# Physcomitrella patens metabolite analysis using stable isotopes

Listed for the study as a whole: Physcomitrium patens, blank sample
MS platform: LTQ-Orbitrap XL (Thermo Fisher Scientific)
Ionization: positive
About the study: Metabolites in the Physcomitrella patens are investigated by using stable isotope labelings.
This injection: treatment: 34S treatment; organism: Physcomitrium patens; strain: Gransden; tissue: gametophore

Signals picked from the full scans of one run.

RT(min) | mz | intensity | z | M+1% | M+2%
50.44 | 714.588 | 8.1e4 | - | - | -
50.44 | 607.438 | 5.6e4 | 1 | 42 | 28
50.44 | 733.453 | 3.1e4 | - | - | -
50.44 | 593.158 | 2.4e4 | - | - | -
50.44 | 904.599 | 2.0e4 | 1 | 51 | -
50.44 | 466.301 | 1.9e4 | - | - | -
50.49 | 553.389 | 1.4e5 | 1 | 42 | -
50.49 | 755.434 | 6.3e4 | 1 | 46 | -
50.49 | 823.533 | 5.9e4 | - | - | -
50.49 | 581.399 | 3.1e4 | 1 | 48 | -
50.49 | 771.408 | 1.7e4 | - | - | -
50.53 | 602.429 | 4.4e4 | - | - | -
50.53 | 586.434 | 4.0e4 | - | - | -
50.57 | 740.495 | 7.0e4 | 1 | 49 | 11
50.57 | 712.463 | 3.1e4 | 1 | 41 | -
50.57 | 274.159 | 2.8e4 | - | - | -
50.61 | 770.578 | 1.0e5 | 1 | 44 | 11
50.61 | 728.495 | 8.4e4 | 1 | 40 | -
50.61 | 824.537 | 2.7e4 | - | - | -
50.61 | 700.463 | 2.4e4 | - | - | -
50.66 | 742.547 | 7.0e4 | 1 | 46 | -
50.66 | 702.470 | 3.0e4 | 1 | 35 | -
50.66 | 834.612 | 1.7e4 | - | - | -
50.70 | 985.587 | 7.4e4 | 1 | 56 | 31
50.70 | 466.317 | 3.4e4 | 1 | 20 | -
50.70 | 364.342 | 1.9e4 | - | - | -
50.70 | 839.507 | 1.8e4 | 1 | 51 | -
50.70 | 1089.697 | 1.7e4 | 1 | 57 | -
50.70 | 613.425 | 1.7e4 | 1 | 49 | -
50.74 | 373.343 | 4.4e4 | - | - | -
50.78 | 676.455 | 2.2e4 | - | - | -
50.83 | 335.258 | 1.3e5 | 1 | 25 | -
50.83 | 963.604 | 5.0e4 | 1 | 57 | 34
50.87 | 529.389 | 8.6e4 | 1 | 32 | -
50.87 | 691.442 | 8.4e4 | 1 | 42 | -
50.87 | 629.195 | 6.8e4 | - | - | -
50.87 | 984.643 | 5.7e4 | 1 | 28 | -
50.87 | 783.541 | 4.1e4 | 1 | 52 | 18
50.87 | 477.354 | 3.1e4 | - | - | -
50.87 | 621.488 | 2.7e4 | 1 | 44 | -
50.87 | 1033.658 | 2.6e4 | 1 | 47 | 31
50.87 | 1001.560 | 2.5e4 | - | - | -
50.91 | 764.497 | 2.7e4 | - | - | -
50.91 | 540.447 | 1.7e4 | - | - | -
50.95 | 614.599 | 2.1e4 | - | - | -
50.95 | 442.389 | 1.8e4 | - | - | -
51.00 | 747.504 | 1.2e5 | 1 | 48 | 19
51.00 | 630.191 | 3.9e4 | - | - | -
51.00 | 729.494 | 3.4e4 | 1 | 42 | -
51.00 | 567.441 | 3.1e4 | 1 | 44 | -
51.00 | 307.227 | 2.0e4 | - | - | -
51.04 | 1016.689 | 3.3e4 | 1 | 58 | -
51.04 | 817.558 | 3.1e4 | - | - | -
51.04 | 831.574 | 1.9e4 | - | - | -
51.08 | 769.486 | 7.6e4 | 1 | 48 | 19
51.08 | 658.510 | 3.6e4 | - | - | -
51.08 | 785.460 | 3.2e4 | 1 | 51 | -
51.08 | 778.547 | 3.1e4 | 1 | 50 | -
51.08 | 792.594 | 2.1e4 | - | - | -
51.12 | 496.421 | 2.1e4 | - | - | -
51.21 | 726.479 | 8.2e4 | 1 | 48 | -
51.21 | 691.442 | 4.3e4 | - | - | -
51.21 | 529.389 | 3.3e4 | - | - | -
51.21 | 894.579 | 2.9e4 | 1 | 37 | -
51.21 | 866.548 | 2.5e4 | 1 | 53 | -
51.25 | 844.579 | 3.0e4 | 1 | 47 | 40
51.25 | 816.547 | 1.9e4 | 1 | 34 | -
51.30 | 716.495 | 5.7e4 | 1 | 39 | -
51.30 | 452.395 | 2.2e4 | - | - | -
51.30 | 688.464 | 1.9e4 | - | - | -
51.34 | 776.495 | 2.0e4 | - | - | -
51.38 | 728.495 | 9.3e4 | 1 | 38 | -
51.38 | 700.464 | 2.9e4 | - | - | -
51.38 | 399.395 | 2.1e4 | - | - | -
51.38 | 638.440 | 1.8e4 | - | - | -
51.43 | 774.592 | 3.1e4 | 1 | 60 | 48
51.43 | 1012.692 | 2.8e4 | 1 | 54 | -
51.43 | 798.611 | 2.7e4 | - | - | -
51.43 | 740.495 | 2.4e4 | - | - | -
51.43 | 666.604 | 2.1e4 | 1 | 47 | -
51.43 | 643.588 | 1.8e4 | - | - | -
51.43 | 946.649 | 1.8e4 | 1 | 64 | -
51.43 | 676.464 | 1.7e4 | - | - | -
51.47 | 658.223 | 1.1e5 | - | - | -
51.47 | 702.214 | 9.8e4 | 1 | 47 | 31
51.47 | 864.620 | 6.7e4 | 1 | 43 | 20
51.47 | 799.613 | 5.4e4 | - | - | -
51.47 | 570.458 | 4.6e4 | - | - | -
51.47 | 773.587 | 3.0e4 | - | - | -
51.47 | 772.583 | 2.7e4 | - | - | -
51.47 | 584.425 | 2.7e4 | - | - | -
51.47 | 974.678 | 2.6e4 | 1 | 59 | -
51.47 | 482.296 | 2.5e4 | 1 | 22 | -
51.47 | 656.562 | 2.3e4 | - | - | -
51.47 | 836.589 | 1.9e4 | 1 | 56 | -
51.47 | 764.517 | 1.8e4 | - | - | -
51.51 | 935.571 | 7.8e4 | 1 | 62 | 37
51.51 | 408.369 | 3.3e4 | - | - | -
51.51 | 944.631 | 2.1e4 | - | - | -
51.65 | 336.326 | 8.7e4 | 1 | 29 | -
51.65 | 364.342 | 4.5e4 | - | - | -
51.65 | 733.525 | 3.9e4 | - | - | -
51.65 | 702.537 | 2.5e4 | 1 | 43 | -
51.69 | 752.539 | 6.8e4 | 1 | 37 | -
51.69 | 554.463 | 4.9e4 | - | - | -
51.69 | 619.437 | 3.3e4 | 1 | 60 | -
51.69 | 615.405 | 2.7e4 | - | - | -
51.69 | 997.657 | 2.6e4 | 1 | 61 | 35
51.73 | 913.589 | 7.0e4 | 1 | 50 | 27
51.73 | 591.489 | 4.2e4 | 1 | 22 | -
51.73 | 526.432 | 3.5e4 | - | - | -
51.73 | 951.545 | 2.8e4 | 1 | 59 | -
51.73 | 984.649 | 2.7e4 | 1 | 56 | -
51.73 | 630.510 | 2.7e4 | 1 | 48 | -
51.73 | 644.525 | 2.2e4 | 1 | 57 | -
51.78 | 752.494 | 1.9e4 | - | - | -
51.82 | 780.526 | 1.8e4 | - | - | -
51.86 | 361.274 | 1.7e4 | - | - | -
51.91 | 452.337 | 1.5e5 | 1 | 25 | -
51.91 | 510.437 | 5.8e4 | - | - | -
51.91 | 686.542 | 2.8e4 | - | - | -
51.95 | 468.332 | 7.0e4 | 1 | 23 | -
52.00 | 823.533 | 3.9e4 | 1 | 51 | -
52.04 | 875.644 | 6.8e4 | - | - | -
52.04 | 878.654 | 6.5e4 | 1 | 88 | 66
52.04 | 877.650 | 6.3e4 | - | - | -
52.04 | 399.395 | 6.2e4 | 1 | 33 | -
52.04 | 614.484 | 4.6e4 | 1 | 32 | -
52.04 | 852.631 | 2.2e4 | 1 | 72 | 52
52.04 | 832.593 | 2.1e4 | 1 | 65 | -
52.04 | 779.567 | 2.0e4 | 1 | 51 | -
52.04 | 701.576 | 2.0e4 | - | - | -
52.04 | 313.274 | 1.9e4 | - | - | -
52.09 | 532.436 | 7.6e4 | 1 | 36 | -
52.09 | 617.514 | 4.7e4 | 1 | 42 | -
52.09 | 864.620 | 2.1e4 | 1 | 48 | -
52.09 | 1012.692 | 2.1e4 | 1 | 46 | -
52.13 | 601.425 | 9.6e4 | - | - | -
52.13 | 876.647 | 6.5e4 | - | - | -
52.13 | 603.430 | 4.9e4 | 1 | 40 | 50
52.13 | 874.640 | 4.5e4 | - | - | -
52.13 | 642.516 | 3.1e4 | - | - | -
52.13 | 587.423 | 1.8e4 | - | - | -
52.17 | 583.415 | 8.4e4 | 1 | 27 | 50
52.17 | 619.432 | 1.8e4 | - | - | -
52.26 | 700.572 | 4.6e4 | - | - | -
52.26 | 586.422 | 1.9e4 | - | - | -
52.30 | 598.489 | 3.8e4 | - | - | -
52.34 | 796.568 | 5.1e4 | - | - | -
52.34 | 796.622 | 4.8e4 | 1 | 48 | 15
52.34 | 796.560 | 3.7e4 | 1 | 50 | -
52.34 | 430.353 | 2.1e4 | - | - | -
52.34 | 776.515 | 2.1e4 | 1 | 36 | -
52.34 | 796.633 | 2.1e4 | 1 | 49 | 34
52.34 | 768.586 | 1.9e4 | - | - | -
52.38 | 571.472 | 8.7e4 | - | - | -
52.38 | 1027.800 | 1.9e4 | 1 | 70 | -
52.38 | 796.654 | 1.9e4 | 1 | 47 | -
52.42 | 498.463 | 1.0e5 | 1 | 28 | -
52.42 | 435.395 | 4.5e4 | 1 | 24 | -
52.46 | 783.581 | 5.8e4 | - | - | -
52.46 | 309.242 | 4.7e4 | - | - | -
52.46 | 753.542 | 2.6e4 | - | - | -
52.46 | 555.466 | 1.9e4 | - | - | -
52.46 | 1046.814 | 1.8e4 | 1 | 44 | -
52.50 | 630.509 | 3.6e4 | 1 | 53 | -
52.50 | 572.476 | 3.3e4 | - | - | -
52.50 | 810.573 | 2.9e4 | 1 | 52 | -
52.50 | 797.570 | 2.5e4 | - | - | -
52.54 | 337.274 | 6.1e4 | 1 | 24 | -
52.54 | 774.521 | 5.3e4 | - | - | -
52.54 | 427.378 | 3.7e4 | 1 | 29 | -
52.58 | 782.578 | 1.2e5 | - | - | -
52.58 | 821.589 | 9.3e4 | - | - | -
52.58 | 752.539 | 8.5e4 | - | - | -
52.58 | 789.492 | 8.4e4 | 1 | 52 | -
52.58 | 835.604 | 7.4e4 | 1 | 52 | -
52.58 | 838.604 | 6.4e4 | 1 | 54 | 13
52.58 | 733.525 | 5.6e4 | 1 | 49 | 14
52.58 | 852.619 | 3.2e4 | 1 | 56 | -
52.58 | 1045.811 | 2.6e4 | - | - | -
52.62 | 796.535 | 2.0e4 | - | - | -
52.62 | 511.440 | 1.8e4 | - | - | -
52.66 | 452.337 | 5.7e4 | - | - | -
52.66 | 796.643 | 2.1e4 | 1 | 53 | -
52.70 | 482.405 | 2.3e4 | - | - | -
52.74 | 773.518 | 1.1e5 | - | - | -
52.74 | 796.549 | 2.0e4 | - | - | -
52.78 | 643.529 | 2.0e4 | - | - | -
52.83 | 378.358 | 4.1e4 | - | - | -
52.91 | 615.499 | 1.2e5 | 1 | 41 | -
52.91 | 466.410 | 6.5e4 | - | - | -
52.91 | 468.332 | 4.5e4 | 1 | 28 | -
52.91 | 777.552 | 3.0e4 | 1 | 53 | -
52.91 | 1026.673 | 1.7e4 | 1 | 53 | -
52.96 | 970.647 | 2.7e4 | 1 | 65 | 29
53.00 | 822.609 | 1.3e5 | 1 | 48 | 10
53.00 | 961.587 | 8.9e4 | 1 | 59 | 28
53.00 | 600.419 | 7.9e4 | - | - | -
53.00 | 422.384 | 5.8e4 | 1 | 27 | -
53.00 | 652.551 | 3.4e4 | 1 | 49 | -
53.00 | 977.561 | 2.4e4 | 1 | 49 | -
53.00 | 827.565 | 2.0e4 | 1 | 60 | -
53.04 | 632.437 | 2.0e4 | - | - | -
53.04 | 725.511 | 1.7e4 | - | - | -
53.09 | 397.379 | 1.3e5 | 1 | 24 | -
53.09 | 352.321 | 8.1e4 | 1 | 24 | -
53.09 | 401.284 | 4.7e4 | 1 | 26 | -
53.14 | 617.421 | 1.3e5 | 1 | 41 | 9
53.14 | 406.295 | 4.8e4 | 1 | 23 | -
53.14 | 418.287 | 4.3e4 | 1 | 32 | -
53.14 | 615.405 | 3.2e4 | - | - | -
53.14 | 990.710 | 2.8e4 | - | - | -
53.14 | 872.625 | 2.4e4 | 1 | 58 | -
53.18 | 692.495 | 9.0e4 | 1 | 40 | -
53.18 | 800.616 | 8.8e4 | - | - | -
53.18 | 799.614 | 6.4e4 | - | - | -
53.18 | 773.588 | 5.5e4 | - | - | -
53.18 | 774.591 | 5.1e4 | - | - | -
53.18 | 724.507 | 3.7e4 | - | - | -
53.18 | 664.464 | 2.3e4 | - | - | -
53.18 | 798.615 | 1.8e4 | - | - | -
53.23 | 802.623 | 1.1e5 | - | - | -
53.23 | 801.620 | 1.1e5 | - | - | -
53.23 | 803.627 | 9.5e4 | 1 | 75 | 50
53.23 | 775.595 | 4.2e4 | 1 | 73 | 51
53.23 | 771.582 | 4.1e4 | - | - | -
53.27 | 986.681 | 1.2e5 | 1 | 60 | 18
53.27 | 1103.339 | 1.0e5 | - | - | -
53.27 | 834.610 | 6.5e4 | - | - | -
53.27 | 554.526 | 5.2e4 | 1 | 31 | -
53.27 | 770.579 | 4.8e4 | - | - | -
53.27 | 772.584 | 4.0e4 | - | - | -
53.27 | 821.475 | 2.7e4 | - | - | -
53.27 | 963.607 | 2.3e4 | - | - | -
53.27 | 742.547 | 1.7e4 | 1 | 56 | -
53.32 | 728.604 | 3.4e4 | - | - | -
53.32 | 877.651 | 3.1e4 | 1 | 78 | 74
53.32 | 875.645 | 2.5e4 | - | - | -
53.32 | 1010.662 | 2.5e4 | 1 | 54 | -
53.32 | 874.642 | 1.9e4 | - | - | -
53.37 | 958.651 | 8.0e4 | 1 | 62 | -
53.37 | 806.577 | 2.8e4 | 1 | 57 | -
53.37 | 876.648 | 2.7e4 | - | - | -
53.37 | 590.572 | 2.0e4 | - | - | -
53.41 | 806.261 | 1.4e5 | - | - | -
53.41 | 1030.318 | 6.0e4 | - | - | -
53.41 | 1250.377 | 5.4e4 | - | - | -
53.41 | 820.474 | 4.6e4 | - | - | -
53.41 | 835.613 | 3.9e4 | - | - | -
53.41 | 882.278 | 3.4e4 | - | - | -
53.41 | 984.721 | 3.3e4 | 1 | 65 | 27
53.41 | 644.510 | 2.7e4 | - | - | -
53.41 | 473.318 | 2.0e4 | - | - | -
53.41 | 576.557 | 1.8e4 | - | - | -
53.41 | 459.416 | 1.7e4 | - | - | -
53.41 | 606.567 | 1.7e4 | - | - | -
53.46 | 730.510 | 1.3e5 | 1 | 46 | -
53.46 | 1012.694 | 8.0e4 | 1 | 59 | -
53.46 | 702.479 | 2.9e4 | - | - | -
53.50 | 756.526 | 4.1e4 | 1 | 43 | -
53.50 | 530.421 | 3.2e4 | 1 | 34 | 35
53.50 | 1216.794 | 2.6e4 | 1 | 69 | -
53.50 | 816.619 | 2.1e4 | 1 | 59 | -
53.55 | 798.600 | 1.2e5 | - | - | -
53.55 | 818.578 | 1.2e5 | 1 | 50 | 23
53.55 | 800.607 | 1.2e5 | - | - | -
53.55 | 824.626 | 9.8e4 | - | - | -
53.55 | 802.613 | 8.0e4 | - | - | -
53.55 | 790.547 | 5.4e4 | 1 | 50 | 25
53.55 | 804.619 | 4.4e4 | 1 | 64 | 45
53.55 | 805.563 | 2.6e4 | - | - | -
53.55 | 804.560 | 2.5e4 | - | - | -
53.55 | 803.556 | 2.1e4 | - | - | -
53.59 | 799.603 | 1.2e5 | - | - | -
53.64 | 619.521 | 1.8e4 | - | - | -
53.69 | 801.610 | 1.1e5 | - | - | -
53.69 | 803.616 | 6.0e4 | - | - | -
53.69 | 634.599 | 2.5e4 | - | - | -
53.69 | 620.525 | 2.2e4 | - | - | -
53.69 | 618.518 | 1.9e4 | - | - | -
53.69 | 621.528 | 1.8e4 | - | - | -
53.69 | 584.425 | 1.7e4 | - | - | -
53.73 | 630.510 | 2.2e4 | - | - | -
53.73 | 448.364 | 2.1e4 | - | - | -
53.73 | 976.621 | 1.9e4 | - | - | -
53.83 | 665.515 | 9.7e4 | 1 | 47 | 10
53.83 | 1011.603 | 7.8e4 | 1 | 55 | 31
53.83 | 361.274 | 4.1e4 | - | - | -
53.83 | 827.568 | 3.8e4 | 1 | 62 | -
53.83 | 1020.663 | 3.1e4 | 1 | 62 | 41
53.83 | 808.258 | 2.3e4 | - | - | -
53.83 | 989.619 | 2.2e4 | 1 | 51 | -
53.83 | 566.479 | 2.0e4 | - | - | -
53.83 | 1059.674 | 2.0e4 | 1 | 75 | 42
53.83 | 1076.689 | 1.8e4 | 1 | 99 | 54
53.87 | 696.593 | 2.1e4 | - | - | -
53.87 | 717.524 | 2.0e4 | 2 | 58 | -
53.87 | 678.625 | 1.8e4 | - | - | -
53.92 | 1027.577 | 2.1e4 | 1 | 65 | 44
53.92 | 602.428 | 1.8e4 | - | - | -
53.96 | 554.177 | 4.1e4 | - | - | -
54.04 | 807.261 | 6.5e4 | - | - | -
54.04 | 808.594 | 3.7e4 | 1 | 66 | -
54.04 | 815.508 | 2.0e4 | - | - | -
54.04 | 426.395 | 2.0e4 | - | - | -
54.08 | 599.434 | 2.3e4 | - | - | -
54.08 | 599.380 | 1.9e4 | - | - | -
54.12 | 799.534 | 7.9e4 | 1 | 43 | 11
54.12 | 452.338 | 5.4e4 | - | - | -
54.12 | 599.390 | 3.0e4 | 1 | 60 | -
54.12 | 420.303 | 2.2e4 | - | - | -
54.19 | 740.532 | 1.4e5 | 1 | 48 | 20
54.19 | 478.302 | 2.1e4 | - | - | -
54.19 | 599.382 | 1.8e4 | - | - | -
54.19 | 522.328 | 1.8e4 | - | - | -
54.23 | 1029.319 | 1.3e5 | - | - | -
54.23 | 1174.359 | 1.3e5 | - | - | -
54.23 | 1176.358 | 1.2e5 | - | - | -
54.23 | 770.615 | 9.5e4 | 1 | 35 | -
54.23 | 982.648 | 7.5e4 | 1 | 61 | -
54.23 | 800.617 | 5.8e4 | - | - | -
54.23 | 1248.378 | 5.3e4 | 1 | 113 | -
54.23 | 714.589 | 4.7e4 | 1 | 46 | -
54.23 | 815.673 | 4.3e4 | 1 | 44 | -
54.23 | 504.361 | 4.0e4 | 1 | 32 | -
54.23 | 1251.377 | 3.6e4 | 1 | 57 | 31
54.23 | 746.455 | 3.4e4 | 1 | 45 | -
54.23 | 745.487 | 3.4e4 | 1 | 41 | -
54.23 | 671.566 | 3.1e4 | - | - | -
54.23 | 894.493 | 3.1e4 | - | - | -
54.23 | 1323.398 | 2.8e4 | 1 | 89 | 59
54.23 | 957.297 | 2.4e4 | 3 | 174 | -
54.23 | 807.640 | 2.4e4 | 1 | 59 | 57
54.23 | 946.649 | 2.2e4 | 1 | 61 | -
54.23 | 798.613 | 1.9e4 | - | - | -
54.23 | 716.230 | 1.9e4 | - | - | -
54.23 | 754.548 | 1.8e4 | - | - | -
54.23 | 961.587 | 1.7e4 | 1 | 58 | -
54.27 | 1010.679 | 1.0e5 | 1 | 59 | 24
54.27 | 802.624 | 8.2e4 | - | - | -
54.27 | 771.582 | 3.0e4 | - | - | -
54.27 | 987.603 | 2.1e4 | 1 | 61 | -
54.31 | 803.627 | 8.3e4 | 1 | 63 | 52
54.31 | 801.620 | 8.1e4 | - | - | -
54.31 | 956.632 | 6.7e4 | 1 | 63 | 29
54.31 | 468.333 | 6.2e4 | 1 | 26 | -
54.31 | 1104.337 | 5.2e4 | 1 | 55 | 20
54.31 | 774.592 | 5.0e4 | - | - | -
54.31 | 773.588 | 4.6e4 | - | - | -
54.31 | 799.615 | 4.2e4 | - | - | -
54.31 | 775.596 | 4.0e4 | - | - | -
54.31 | 776.599 | 3.7e4 | 1 | 62 | 51
54.31 | 772.584 | 3.5e4 | - | - | -
54.31 | 986.668 | 2.7e4 | - | - | -
54.31 | 625.588 | 2.0e4 | 1 | 44 | -
54.31 | 913.587 | 1.8e4 | - | - | -
54.35 | 1177.358 | 7.0e4 | 1 | 57 | 29
54.35 | 936.663 | 7.0e4 | 1 | 52 | 17
54.35 | 876.656 | 4.3e4 | 1 | 59 | -
54.35 | 670.526 | 4.1e4 | 1 | 32 | 57
54.35 | 534.371 | 3.9e4 | 1 | 41 | -
54.35 | 848.624 | 3.3e4 | 1 | 50 | -
54.35 | 1031.317 | 2.5e4 | 1 | 40 | -
54.35 | 673.498 | 2.0e4 | 2 | 72 | -
54.39 | 1175.360 | 1.3e5 | - | - | -
54.39 | 908.632 | 5.8e4 | 1 | 47 | 18
54.39 | 972.663 | 3.7e4 | 1 | 49 | -
54.39 | 631.400 | 2.9e4 | - | - | -
54.39 | 944.632 | 2.7e4 | 1 | 59 | -
54.39 | 1322.398 | 2.7e4 | - | - | -
54.39 | 599.429 | 2.6e4 | - | - | -
54.39 | 659.482 | 2.3e4 | 2 | 74 | -
54.39 | 732.542 | 2.3e4 | 1 | 52 | -
54.39 | 643.400 | 2.2e4 | 1 | 56 | -
54.39 | 420.260 | 2.1e4 | - | - | -
54.39 | 895.494 | 2.0e4 | 1 | 41 | -
54.43 | 435.290 | 8.3e4 | 1 | 29 | -
54.43 | 661.411 | 6.8e4 | 1 | 50 | -
54.43 | 181.123 | 4.5e4 | - | - | -
54.43 | 662.478 | 3.3e4 | 1 | 44 | -
54.43 | 633.416 | 2.3e4 | 1 | 56 | -
54.43 | 597.395 | 2.1e4 | - | - | -
54.47 | 565.405 | 3.8e4 | 1 | 43 | -
54.47 | 649.411 | 3.4e4 | 1 | 48 | -
54.47 | 599.446 | 1.7e4 | - | - | -
54.51 | 601.429 | 3.1e4 | - | - | -
54.51 | 645.416 | 2.6e4 | 1 | 43 | 38
54.54 | 603.419 | 5.4e4 | 1 | 42 | 38
54.66 | 872.659 | 1.8e4 | 1 | 57 | -
54.70 | 858.610 | 1.4e5 | 1 | 60 | 16
54.70 | 827.568 | 1.4e5 | 1 | 50 | 16
54.70 | 914.637 | 1.0e5 | 1 | 54 | 20
54.70 | 670.563 | 8.0e4 | - | - | -
54.70 | 865.524 | 7.7e4 | 1 | 53 | -
54.70 | 911.637 | 5.7e4 | 1 | 52 | 21
54.70 | 928.653 | 5.3e4 | 1 | 67 | 20
54.70 | 809.558 | 4.3e4 | 1 | 60 | -
54.70 | 651.485 | 1.9e4 | 2 | 81 | -
54.70 | 886.606 | 1.7e4 | 1 | 45 | -
